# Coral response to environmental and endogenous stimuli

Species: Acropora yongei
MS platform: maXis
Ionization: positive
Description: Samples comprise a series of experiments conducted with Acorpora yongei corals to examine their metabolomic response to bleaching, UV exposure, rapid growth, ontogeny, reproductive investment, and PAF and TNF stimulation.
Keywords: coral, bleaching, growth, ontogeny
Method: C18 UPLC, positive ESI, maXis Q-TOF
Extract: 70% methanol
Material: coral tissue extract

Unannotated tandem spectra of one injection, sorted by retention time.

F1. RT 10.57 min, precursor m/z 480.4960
229.235(100)
378.259(83)
158.965(73)
256.270(68)
183.060(65)
477.335(65)
371.216(61)
478.296(61)
285.287(59)
242.923(55)
436.236(54)
166.122(51)
343.218(48)
216.924(46)
328.892(46)
381.299(46)
353.118(45)
340.355(44)
284.293(41)
361.162(28)
413.285(28)

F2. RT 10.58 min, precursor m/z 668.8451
226.953(100)
430.913(57)
362.927(42)
294.928(34)
499.921(32)
498.890(30)
326.901(25)
394.887(24)
566.890(22)
194.097(22)
199.075(21)
665.103(21)
374.198(19)
173.131(19)
150.129(19)
437.879(18)
447.899(18)
665.437(18)
667.296(18)
666.479(17)
232.904(17)
568.874(17)
158.960(16)
191.062(16)
399.190(16)
467.210(16)
608.478(16)
532.856(16)

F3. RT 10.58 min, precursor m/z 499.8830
158.964(100)
226.951(42)
497.578(19)
496.569(13)
231.942(9)
294.946(8)
90.977(7)
252.876(7)
272.319(6)
267.124(6)
428.160(6)
159.965(6)
230.931(6)
160.847(5)
496.734(5)
176.975(5)
228.957(5)
235.090(5)
270.901(5)
145.959(4)
227.950(4)
159.038(4)
318.139(4)
485.330(4)
245.779(3)
283.686(2)
257.162(2)

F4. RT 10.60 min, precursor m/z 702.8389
226.950(100)
294.934(23)
362.922(21)
158.962(16)
430.917(14)
227.954(10)
699.544(7)
498.902(6)
532.395(6)
226.860(5)
103.986(5)
315.195(5)
404.916(5)
518.400(5)
700.522(5)
222.121(5)
296.935(5)
601.632(5)
644.663(5)
155.097(5)
173.083(5)
350.939(5)
362.262(5)
418.377(5)
494.348(5)
394.408(5)
180.104(5)
435.902(5)

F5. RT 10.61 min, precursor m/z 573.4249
571.431(100)
206.116(98)
226.952(94)
191.103(90)
499.377(78)
158.961(77)
189.091(70)
445.344(69)
200.950(63)
190.097(55)
489.405(50)
514.795(49)
458.362(48)
204.118(47)
424.267(47)
221.150(46)
419.285(46)
457.362(45)
536.439(45)
459.374(44)
415.281(44)
207.114(43)
308.171(43)
317.204(43)
558.440(43)
165.084(42)
245.148(41)
403.331(41)

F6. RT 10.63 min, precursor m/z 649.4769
547.399(100)
534.380(35)
394.266(34)
226.948(33)
631.486(28)
295.146(26)
508.360(25)
321.243(24)
281.133(23)
334.239(22)
242.947(22)
243.939(21)
548.392(21)
646.059(20)
407.271(20)
533.371(20)
351.242(19)
647.463(19)
472.900(18)
351.268(18)
352.825(17)
194.124(16)
310.172(16)
391.315(16)
479.363(16)
198.051(15)
378.895(15)
200.952(15)

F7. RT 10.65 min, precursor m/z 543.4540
200.955(100)
502.496(96)
226.950(94)
158.964(51)
154.045(36)
247.134(35)
219.136(35)
264.140(35)
427.237(34)
243.944(31)
299.204(31)
315.150(31)
177.088(28)
336.952(26)
327.204(26)
359.217(25)
362.870(25)
293.176(24)
482.391(24)
201.958(23)
499.380(23)
253.134(23)
466.866(23)
502.560(23)
503.504(23)
541.328(23)
204.079(22)
501.388(22)

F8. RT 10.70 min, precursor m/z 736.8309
226.949(100)
362.932(82)
158.964(59)
603.501(35)
217.129(31)
462.851(31)
558.478(29)
670.493(29)
650.517(28)
467.547(28)
462.902(25)
494.568(25)
545.473(25)
396.876(23)
559.492(23)
536.912(22)
674.462(22)
381.930(22)
430.912(22)
446.905(22)
719.179(21)
672.525(20)
615.855(19)
733.370(19)
733.430(19)
634.896(19)
649.486(19)
734.546(19)

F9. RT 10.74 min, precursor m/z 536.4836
262.251(100)
280.262(32)
263.254(28)
250.252(14)
281.261(10)
256.261(7)
264.260(6)
147.115(6)
518.479(4)
233.223(4)
142.167(3)
163.136(3)
200.946(3)
94.063(3)
149.126(3)
265.955(3)
121.098(3)
248.248(3)
251.248(3)
205.194(3)
234.208(3)
119.085(3)
128.954(3)
262.307(3)
110.099(3)
239.234(3)
137.130(3)
377.278(3)

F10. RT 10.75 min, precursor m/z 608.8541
200.950(100)
226.949(32)
265.954(25)
129.989(16)
267.966(14)
336.921(14)
317.896(14)
282.154(13)
135.001(12)
201.954(12)
375.922(12)
381.041(12)
339.004(11)
189.126(11)
203.243(11)
241.067(11)
565.350(11)
574.352(10)
540.830(10)
337.938(10)
433.270(10)
447.912(10)
606.404(10)
227.960(9)
543.476(9)
603.565(9)
270.978(9)
589.445(9)

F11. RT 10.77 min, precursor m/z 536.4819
262.250(100)
280.261(39)
250.248(29)
263.257(24)
233.215(24)
228.946(22)
129.985(20)
197.970(18)
167.177(17)
281.267(16)
534.815(15)
109.102(15)
193.204(15)
205.082(14)
534.458(14)
125.027(14)
204.177(13)
256.262(13)
265.969(13)
152.072(12)
158.961(12)
323.307(12)
368.996(11)
139.115(11)
479.224(11)
387.217(10)
133.102(10)
301.222(10)

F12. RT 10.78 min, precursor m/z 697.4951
226.945(100)
218.916(93)
559.486(87)
158.964(82)
558.488(74)
629.518(66)
254.103(62)
285.942(62)
425.884(62)
558.517(62)
564.379(62)
632.453(61)
421.905(59)
557.871(59)
430.923(56)
335.179(55)
494.543(55)
150.123(54)
503.416(54)
571.453(54)
151.112(53)
513.906(52)
445.259(51)
94.040(49)
311.099(49)
583.855(49)
695.422(49)
216.917(48)

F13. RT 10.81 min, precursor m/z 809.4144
226.950(100)
150.122(44)
401.936(36)
472.903(33)
430.903(31)
404.919(30)
336.927(29)
158.961(26)
184.076(25)
806.555(25)
482.234(24)
806.478(24)
151.132(23)
207.135(22)
579.901(21)
703.472(21)
200.956(21)
362.932(21)
476.214(21)
363.928(20)
649.490(20)
129.985(20)
209.041(20)
743.444(20)
227.968(19)
265.959(19)
320.247(19)
494.558(19)

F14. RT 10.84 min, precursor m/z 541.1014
200.952(100)
226.947(28)
197.978(26)
337.123(19)
502.503(18)
271.969(18)
539.256(15)
129.983(15)
106.950(14)
260.909(14)
256.202(11)
538.332(11)
336.920(10)
524.195(10)
198.979(10)
311.163(10)
445.394(10)
538.489(9)
539.307(9)
346.977(9)
158.961(7)
201.045(6)

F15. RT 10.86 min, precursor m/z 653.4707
226.952(100)
158.962(30)
243.948(28)
200.952(27)
490.363(16)
543.429(16)
194.125(15)
280.327(15)
599.327(15)
651.383(15)
298.922(15)
227.001(14)
651.343(14)
160.031(14)
362.935(14)
406.933(14)
628.827(14)
216.927(14)
336.928(14)
192.073(13)
266.965(13)
404.920(13)
265.969(13)
175.040(12)
255.114(12)
394.251(12)
407.158(12)
569.406(12)

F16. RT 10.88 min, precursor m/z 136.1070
121.089(100)
120.081(66)
106.065(29)
134.095(28)
136.111(24)
122.091(22)
107.070(10)
117.055(9)
91.054(7)
93.071(7)
94.064(7)
104.058(7)
124.073(6)
110.093(6)
119.073(6)
95.074(5)
65.071(5)
104.052(5)
116.049(5)
118.078(4)
108.081(4)
93.058(4)
123.091(4)
103.049(4)
133.883(3)
115.057(3)

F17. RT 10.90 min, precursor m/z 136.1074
121.089(100)
120.081(46)
106.067(11)
134.095(10)
122.090(10)
105.058(7)
91.054(6)
107.073(4)
118.067(4)
104.050(4)
95.084(4)
121.059(4)
132.082(3)
94.095(3)
104.064(3)
115.049(3)
119.072(3)
121.121(3)
94.064(3)
117.058(2)

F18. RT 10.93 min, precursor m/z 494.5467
242.280(100)
270.310(100)
334.212(79)
113.138(76)
437.277(65)
492.557(63)
200.950(60)
158.963(59)
228.952(59)
256.107(57)
336.808(57)
226.952(56)
226.181(55)
441.214(51)
492.294(51)
207.210(46)
219.102(45)
195.092(43)
172.119(38)
490.946(38)
244.832(37)
492.336(37)
456.979(36)
391.290(33)
340.257(31)

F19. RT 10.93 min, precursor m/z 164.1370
135.104(100)
134.096(65)
150.120(15)
148.113(15)
149.118(14)
136.109(14)
107.072(13)
131.075(11)
120.083(10)
145.090(10)
118.065(9)
137.108(9)
138.093(9)
132.084(9)
94.078(8)
162.130(7)
106.063(7)
121.090(7)
134.988(6)
135.148(6)
146.093(6)
136.019(5)
46.937(4)
47.980(4)

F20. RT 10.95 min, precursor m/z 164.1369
135.104(100)
134.096(65)
120.080(32)
149.118(27)
106.065(16)
148.110(14)
136.107(11)
134.912(10)
132.088(10)
146.096(8)
133.085(8)
118.063(7)
121.089(7)
151.122(6)
104.051(6)
162.124(6)
119.075(6)
133.906(5)
133.986(4)
135.926(3)
148.194(3)

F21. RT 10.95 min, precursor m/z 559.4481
216.925(100)
557.450(52)
200.950(45)
100.115(39)
158.965(39)
557.386(34)
230.925(32)
252.039(31)
270.050(31)
242.151(29)
226.952(26)
366.915(26)
431.351(25)
265.958(25)
363.200(24)
125.044(24)
345.163(24)
557.289(23)
180.110(22)
423.301(22)
148.946(22)
319.190(21)
291.186(21)
348.941(21)
294.189(20)
493.589(20)
207.175(19)
284.920(19)

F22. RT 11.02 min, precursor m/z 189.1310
134.096(100)
149.117(83)
150.120(28)
160.108(21)
173.110(14)
135.099(14)
174.119(13)
128.963(13)
189.132(12)
160.126(11)
147.924(10)
172.102(10)
106.921(10)
175.133(10)
175.176(6)
163.149(5)

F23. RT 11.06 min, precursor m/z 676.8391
226.951(100)
336.930(49)
200.948(47)
404.913(43)
362.918(34)
158.960(26)
474.942(25)
472.898(24)
265.961(21)
460.382(19)
469.936(19)
338.961(18)
362.248(18)
337.928(17)
530.863(17)
430.905(17)
405.916(17)
498.896(16)
673.545(16)
266.958(15)
583.726(15)
329.245(15)
353.255(15)
609.434(15)
650.874(15)
156.038(14)
294.923(14)
311.939(14)

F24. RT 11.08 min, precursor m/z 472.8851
200.951(100)
197.969(18)
135.117(17)
173.010(16)
471.264(16)
331.158(15)
265.965(14)
158.967(14)
325.170(14)
159.967(13)
270.979(12)
201.958(12)
174.960(12)
242.923(11)
214.914(11)
215.130(11)
347.110(10)
336.054(10)
266.971(9)
309.977(8)
135.004(8)
226.951(8)
205.129(7)
471.312(7)
336.927(5)

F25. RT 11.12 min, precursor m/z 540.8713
200.952(100)
135.000(38)
158.962(35)
264.270(18)
403.193(17)
205.073(16)
265.962(16)
276.925(16)
197.973(14)
226.954(14)
538.462(13)
159.973(13)
483.258(13)
538.273(13)
203.023(12)
323.912(12)
405.297(12)
295.211(11)
243.934(10)
538.333(10)
538.568(10)
191.902(10)
503.401(10)
391.179(9)
498.372(9)
537.479(8)
159.101(8)

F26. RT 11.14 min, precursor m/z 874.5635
226.950(100)
806.613(57)
807.611(47)
362.922(41)
294.938(41)
430.914(37)
566.885(31)
333.943(26)
265.963(26)
702.875(24)
634.869(21)
145.959(20)
828.623(20)
806.294(19)
292.251(19)
557.775(19)
352.890(18)
498.905(17)
604.563(17)
415.255(17)
605.875(17)
308.257(16)
384.388(16)
465.248(16)
509.614(16)
227.203(16)
770.825(16)
129.988(16)

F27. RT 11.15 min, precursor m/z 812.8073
265.960(100)
226.948(94)
430.909(79)
472.896(57)
540.881(52)
608.877(43)
294.941(41)
537.914(41)
628.539(41)
405.915(40)
150.126(38)
702.857(38)
404.916(37)
430.961(37)
808.617(37)
151.138(36)
498.905(36)
628.190(35)
810.572(35)
447.919(34)
115.844(32)
542.932(32)
606.899(30)
746.896(30)
362.935(30)
677.531(30)
197.976(29)
541.895(29)

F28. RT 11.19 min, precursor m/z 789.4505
563.465(100)
226.951(68)
564.471(68)
249.004(33)
158.963(31)
551.245(30)
579.280(29)
362.924(28)
353.262(21)
430.906(21)
438.025(19)
310.928(18)
393.213(17)
243.944(17)
603.809(17)
537.895(16)
560.509(16)
294.938(16)
325.232(16)
469.929(15)
533.233(15)
787.620(15)
336.931(14)
379.923(14)
449.911(14)
481.366(14)
591.538(14)
786.697(14)

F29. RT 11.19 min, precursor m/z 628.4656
560.503(100)
226.952(45)
561.502(45)
559.468(33)
562.502(29)
243.946(21)
231.101(19)
294.203(18)
558.809(17)
521.384(16)
237.090(15)
265.963(15)
447.914(15)
625.622(14)
336.913(14)
502.865(14)
299.924(14)
219.921(13)
353.919(13)
347.188(13)
289.213(13)
435.879(13)
625.408(13)
559.341(12)
404.898(12)
284.911(12)
287.969(12)
353.073(12)

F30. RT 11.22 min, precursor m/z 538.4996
264.268(100)
200.950(66)
282.274(33)
536.606(23)
265.271(22)
253.271(22)
265.958(17)
252.277(17)
237.968(17)
536.335(16)
197.970(14)
261.145(14)
503.831(14)
224.029(13)
243.934(13)
375.938(13)
275.894(13)
237.149(12)
256.273(12)
129.990(12)
283.284(11)
266.277(11)
158.966(10)
297.037(10)
263.130(9)
336.922(9)
372.300(9)
536.437(9)

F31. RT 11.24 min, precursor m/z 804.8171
226.950(100)
158.960(48)
770.835(29)
362.931(26)
573.472(25)
498.923(24)
445.306(19)
431.923(19)
485.267(18)
430.917(17)
364.216(17)
404.952(17)
691.493(15)
388.251(14)
702.873(14)
218.047(14)
294.942(14)
445.268(14)
770.879(14)
90.115(14)
417.307(13)
760.442(13)
444.177(13)
703.022(13)
711.215(13)
771.823(13)
356.153(13)
420.513(13)

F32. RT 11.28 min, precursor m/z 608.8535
200.950(100)
158.962(52)
336.924(51)
226.949(49)
265.956(30)
232.062(21)
261.078(20)
546.891(20)
202.953(19)
434.877(18)
276.927(17)
135.001(17)
269.074(17)
294.930(16)
197.980(16)
228.947(15)
270.978(15)
266.956(15)
288.879(15)
594.583(15)
362.299(15)
193.121(14)
207.137(14)
607.348(14)
361.856(13)
201.954(13)
241.110(12)
399.314(12)

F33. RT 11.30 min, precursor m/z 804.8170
226.948(100)
634.885(30)
362.923(27)
294.942(22)
158.962(22)
566.881(21)
303.193(21)
430.919(21)
498.911(20)
268.955(18)
760.833(18)
462.864(17)
739.439(17)
227.953(17)
672.431(16)
431.915(15)
388.919(14)
529.957(14)
310.904(14)
393.299(14)
659.402(14)
404.920(13)
667.872(13)
434.288(13)
787.483(13)
557.863(12)
705.834(12)
702.868(12)

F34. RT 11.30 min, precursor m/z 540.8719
200.952(100)
226.954(29)
198.977(18)
216.927(18)
207.141(16)
265.965(14)
129.994(14)
137.056(13)
264.263(13)
197.974(13)
158.962(12)
208.949(12)
316.901(12)
268.942(12)
267.056(12)
123.047(11)
538.429(11)
159.970(11)
203.037(11)
408.235(11)
517.161(10)
184.882(10)
282.266(9)
289.104(9)
310.932(9)
162.944(9)
539.274(7)
201.020(7)

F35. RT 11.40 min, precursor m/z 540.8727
200.952(100)
226.949(53)
129.986(33)
202.986(22)
135.002(19)
497.286(19)
467.261(17)
197.967(17)
499.393(17)
203.068(16)
270.966(16)
336.923(15)
479.284(15)
140.960(14)
158.961(14)
441.354(14)
265.964(14)
315.973(14)
221.971(13)
475.137(13)
353.222(13)
378.924(13)
243.938(12)
359.073(12)
539.256(12)
499.260(9)
130.828(7)
339.141(6)

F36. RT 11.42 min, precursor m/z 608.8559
200.951(100)
336.933(24)
226.952(17)
265.965(16)
606.505(13)
430.918(12)
414.359(11)
201.953(11)
306.272(10)
197.976(10)
606.396(10)
606.735(9)
561.405(9)
393.281(9)
242.927(9)
227.953(9)
522.394(8)
341.172(8)
404.930(8)
481.393(8)
496.367(8)
541.405(8)
135.005(8)
433.357(8)
430.854(8)
525.414(8)
129.983(7)
306.248(7)

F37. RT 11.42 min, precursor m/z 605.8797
200.952(100)
226.949(55)
265.962(44)
158.964(30)
129.988(29)
336.923(22)
439.353(17)
557.484(16)
247.245(15)
480.390(15)
515.941(14)
251.090(14)
244.947(14)
267.281(13)
268.301(13)
191.030(13)
197.978(13)
243.945(13)
498.395(13)
217.109(12)
602.451(12)
558.429(12)
264.915(12)
572.513(12)
360.301(11)
538.445(11)
302.245(11)
358.898(11)

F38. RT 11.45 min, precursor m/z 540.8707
200.972(100)
158.984(20)
226.972(19)
136.020(19)
254.233(18)
130.002(18)
265.993(18)
135.021(17)
248.933(17)
271.003(17)
416.147(17)
198.000(16)
227.008(15)
96.933(14)
243.957(14)
266.998(14)
306.957(14)
538.674(13)
282.294(12)
286.338(12)
225.093(11)
336.953(11)
362.959(11)
337.176(11)
483.289(11)
340.158(9)
444.537(5)

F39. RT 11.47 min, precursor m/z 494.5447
226.974(100)
158.981(88)
216.951(75)
427.285(46)
281.970(42)
363.969(42)
310.942(40)
230.960(39)
357.249(38)
103.030(37)
217.174(36)
451.357(30)
352.948(30)
431.190(29)
357.223(28)
428.265(28)
413.501(27)
311.774(26)
362.956(23)
321.795(22)
242.302(21)
319.137(20)
453.419(18)
167.789(14)
285.046(14)

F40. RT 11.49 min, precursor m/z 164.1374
135.104(100)
134.096(59)
136.109(23)
149.120(22)
148.113(18)
120.079(17)
106.063(14)
108.081(12)
121.086(11)
132.080(8)
107.075(8)
91.057(8)
122.060(7)
150.127(7)
119.073(6)
136.080(6)
164.140(6)
109.083(6)
145.095(6)
94.070(5)
122.093(5)
118.059(5)
136.873(4)
133.081(4)
146.092(4)
127.943(3)
138.079(3)

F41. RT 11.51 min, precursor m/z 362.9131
158.963(100)
90.977(44)
230.056(31)
226.950(29)
240.057(25)
227.960(23)
347.227(23)
163.151(20)
150.126(18)
232.061(16)
289.096(16)
159.966(13)
251.223(13)
176.976(12)
164.902(8)
233.069(7)
242.059(5)

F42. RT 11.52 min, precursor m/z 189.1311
134.096(100)
149.118(60)
160.105(38)
135.100(21)
150.123(18)
133.088(17)
147.101(15)
91.062(15)
174.112(15)
159.089(15)
175.138(14)
116.059(13)
119.058(13)
187.095(9)

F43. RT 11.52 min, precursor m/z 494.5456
226.953(100)
298.920(50)
254.289(49)
158.981(47)
158.961(46)
361.266(40)
492.283(38)
249.196(37)
216.916(36)
244.845(33)
242.905(31)
270.311(30)
227.948(28)
161.088(27)
244.876(19)

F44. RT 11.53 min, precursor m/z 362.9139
158.964(100)
232.056(23)
230.059(21)
226.950(16)
242.051(16)
217.112(13)
160.974(12)
240.052(12)
148.115(11)
348.173(11)
90.977(11)
120.992(10)
200.950(9)
159.966(6)

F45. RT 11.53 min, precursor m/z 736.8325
226.951(100)
430.922(69)
158.966(45)
498.894(41)
702.876(36)
362.928(33)
566.887(29)
326.889(19)
380.741(19)
217.094(17)
474.931(17)
566.960(16)
522.162(16)
394.901(14)
406.947(14)
532.857(14)
599.602(14)
311.934(14)
317.203(14)
733.646(14)
294.935(14)
431.926(14)
540.891(13)
174.943(13)
177.092(13)
294.986(13)
421.487(13)
381.363(12)

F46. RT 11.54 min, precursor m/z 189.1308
134.097(100)
149.120(89)
174.114(18)
150.122(15)
174.164(14)
175.087(14)
160.109(14)
148.113(12)
175.119(12)
135.099(10)
157.077(9)
187.119(9)
175.140(6)

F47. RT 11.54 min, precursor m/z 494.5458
158.961(100)
422.080(80)
156.066(77)
340.180(68)
433.345(68)
221.039(65)
242.298(62)
457.336(59)
423.279(57)
364.021(54)
216.927(51)
350.249(48)
226.953(46)
307.154(46)
225.906(43)
292.152(42)
372.023(41)
357.158(38)

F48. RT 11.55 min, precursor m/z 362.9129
158.963(100)
230.063(35)
90.977(30)
361.269(20)
214.059(19)
277.174(19)
227.956(16)
203.114(14)
260.094(14)
242.058(14)
232.061(13)
240.050(12)
226.947(11)
169.169(11)
344.226(11)
159.164(6)

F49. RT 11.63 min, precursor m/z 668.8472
226.950(100)
362.923(74)
158.966(34)
566.889(30)
533.452(27)
634.877(25)
498.893(22)
530.923(22)
431.352(20)
534.465(18)
229.985(17)
327.111(17)
465.211(15)
603.499(14)
532.369(13)
294.921(13)
325.008(13)
155.104(13)
463.890(13)
166.096(12)
228.948(12)
422.879(12)
270.972(12)
294.945(12)
445.331(11)
430.906(11)
336.923(11)
533.205(11)

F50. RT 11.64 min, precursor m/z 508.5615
270.321(100)
293.128(91)
129.987(87)
107.963(82)
505.272(78)
378.304(76)
259.099(74)
256.294(71)
241.102(69)
506.337(62)
174.952(60)
398.121(60)
371.242(59)
158.965(56)
371.350(56)
315.153(47)
226.956(46)
321.191(41)
375.014(31)
504.346(25)

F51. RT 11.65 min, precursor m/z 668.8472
226.953(100)
362.926(57)
430.906(49)
158.964(29)
498.899(28)
294.935(26)
533.453(20)
602.365(17)
666.771(17)
353.918(16)
598.377(16)
515.410(15)
151.130(15)
364.923(15)
539.320(15)
667.269(15)
183.044(14)
242.926(14)
444.357(14)
521.446(14)
394.298(14)
566.893(13)
363.933(13)
600.326(13)
296.298(12)
534.481(12)
583.842(12)
585.497(12)
